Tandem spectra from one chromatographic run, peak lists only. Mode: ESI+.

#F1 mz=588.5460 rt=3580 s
strong (>30%): 262.2303 314.2879 315.2627 553.5513 570.6635 571.5504
medium (5-30%): 313.3818 326.3750 554.5916 558.6687

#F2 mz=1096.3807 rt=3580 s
strong (>30%): 535.2206 697.2867 717.7758 1066.2748 1077.9968 1079.0355
medium (5-30%): 355.1113 723.6246 747.4899 889.8580

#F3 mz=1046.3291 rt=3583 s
strong (>30%): 373.3125 431.2098 433.1471 505.2325 506.1598 507.2224 968.0359 969.3046 983.4038 1029.2794

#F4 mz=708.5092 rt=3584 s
strong (>30%): 495.2659 551.3279 607.3909
medium (5-30%): 184.0732 185.0770 663.4524
weak (<5%): 439.2032

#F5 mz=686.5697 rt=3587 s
strong (>30%): 221.0841 341.0179 343.0159 355.0698 357.0677 359.0286 360.0291 361.0261 429.0886 431.0870

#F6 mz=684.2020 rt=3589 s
strong (>30%): 149.0448 221.0840 225.0426 341.0177 355.0696 359.0283 429.0882
medium (5-30%): 239.0946 285.0094 299.0615

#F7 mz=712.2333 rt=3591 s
strong (>30%): 266.2196 294.2578 429.1105 593.1721
medium (5-30%): 439.4175 551.5795 666.5211 667.5840 694.6541 695.3516

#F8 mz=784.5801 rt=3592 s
strong (>30%): 725.5580
medium (5-30%): 601.5782 643.6471 724.9102 726.2444

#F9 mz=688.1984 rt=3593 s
strong (>30%): 149.0448 221.0838 343.0155 357.0677 359.0332 360.0288 361.0260 362.0262 363.0242 431.0870

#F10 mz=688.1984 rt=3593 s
strong (>30%): 431.0874 432.1069 433.1100
medium (5-30%): 342.0624 343.0161 357.0552 358.0749 359.0629 429.1203 430.1173

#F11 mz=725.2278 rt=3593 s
strong (>30%): 146.9817
medium (5-30%): 120.9663 164.0079 542.4917 579.5337 600.5683 601.5161 681.4753
weak (<5%): 95.0848 682.4860

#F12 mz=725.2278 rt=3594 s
strong (>30%): 601.5436
medium (5-30%): 364.1924 365.2255 600.5736 627.5852 666.5699 680.3514 681.5133 682.4814 707.5664

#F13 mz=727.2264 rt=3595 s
strong (>30%): 602.5588 603.5354 667.5914 683.5201 684.5153
medium (5-30%): 364.2505 365.2605 414.2580 629.6091 668.4929

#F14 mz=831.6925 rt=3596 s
strong (>30%): 184.0430
medium (5-30%): 385.2921 446.3636 447.3730 813.7759
weak (<5%): 386.2863 771.5560 772.5815 773.6171 787.6550

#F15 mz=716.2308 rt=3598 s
strong (>30%): 184.0985 364.2687 378.3517 575.5151 653.4714 697.7772 698.6747
medium (5-30%): 353.3707 609.4271 699.6134

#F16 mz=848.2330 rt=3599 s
strong (>30%): 237.0029
medium (5-30%): 206.9724 311.0264 355.0705 371.0390 429.1115 445.1212 459.1482 707.5986 789.6337

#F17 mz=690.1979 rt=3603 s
strong (>30%): 149.0449 151.0415 223.0805 227.0392 287.0069 344.0153 345.0129 361.0262 362.0262 363.0240

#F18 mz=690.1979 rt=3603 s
strong (>30%): 431.0979 432.1232 433.0904 434.0935 435.0693
medium (5-30%): 343.0026 344.9925 357.0746 359.0569 690.2070

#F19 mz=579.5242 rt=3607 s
strong (>30%): 579.5183
medium (5-30%): 239.1643 240.1486 265.1763 266.1825 267.2007
weak (<5%): 247.1503 248.1753 314.2109 322.2313

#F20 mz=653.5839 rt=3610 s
strong (>30%): 355.2752 356.3102 379.2691 380.3059 408.3333 548.5181 576.5520 653.5864
medium (5-30%): 407.2991 636.5894

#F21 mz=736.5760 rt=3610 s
strong (>30%): 184.0733
medium (5-30%): 185.0769 186.0776

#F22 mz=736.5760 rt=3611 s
strong (>30%): 184.0236 184.9885
medium (5-30%): 186.0016 612.6259

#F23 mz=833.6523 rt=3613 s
strong (>30%): 774.6661
medium (5-30%): 650.6292 773.6074
weak (<5%): 184.0272 775.4252

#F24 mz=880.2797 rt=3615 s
strong (>30%): 237.0788
medium (5-30%): 238.0792 239.0753 311.0976
weak (<5%): 163.0601 223.0628

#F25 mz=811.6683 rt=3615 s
strong (>30%): 183.9811 751.5848 752.5863 793.7166
medium (5-30%): 627.6641 628.6593
weak (<5%): 631.7412 670.6841 753.5659

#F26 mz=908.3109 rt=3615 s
strong (>30%): 831.3430
medium (5-30%): 237.1374 355.1980 370.9811 429.1702 445.3165 826.6569 830.4774 889.8082 890.8053

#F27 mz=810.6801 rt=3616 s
strong (>30%): 146.9818 184.0731 627.5311
medium (5-30%): 605.5500 751.5227
weak (<5%): 124.9999 264.2688

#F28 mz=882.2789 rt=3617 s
strong (>30%): 237.0789 238.0793 239.0756
medium (5-30%): 163.0599 240.0761 313.0947
weak (<5%): 223.0632 241.0717 311.0974

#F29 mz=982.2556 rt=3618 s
strong (>30%): 281.0184 341.0076 355.0473 371.1001 429.1226 445.1479
medium (5-30%): 267.0363 324.9273 503.1556 519.1711

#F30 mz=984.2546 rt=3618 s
strong (>30%): 266.9478 341.0825 355.0871 357.0823 371.1228 372.1195 373.1322 431.1909 445.2322 447.0991

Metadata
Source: Mus musculus
Mass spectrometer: LTQ Orbitrap Velos Pro
Study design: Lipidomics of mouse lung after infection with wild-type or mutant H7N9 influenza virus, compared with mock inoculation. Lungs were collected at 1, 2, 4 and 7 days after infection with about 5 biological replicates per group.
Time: 4 days
Method: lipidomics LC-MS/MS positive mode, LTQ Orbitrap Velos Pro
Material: lung
Project: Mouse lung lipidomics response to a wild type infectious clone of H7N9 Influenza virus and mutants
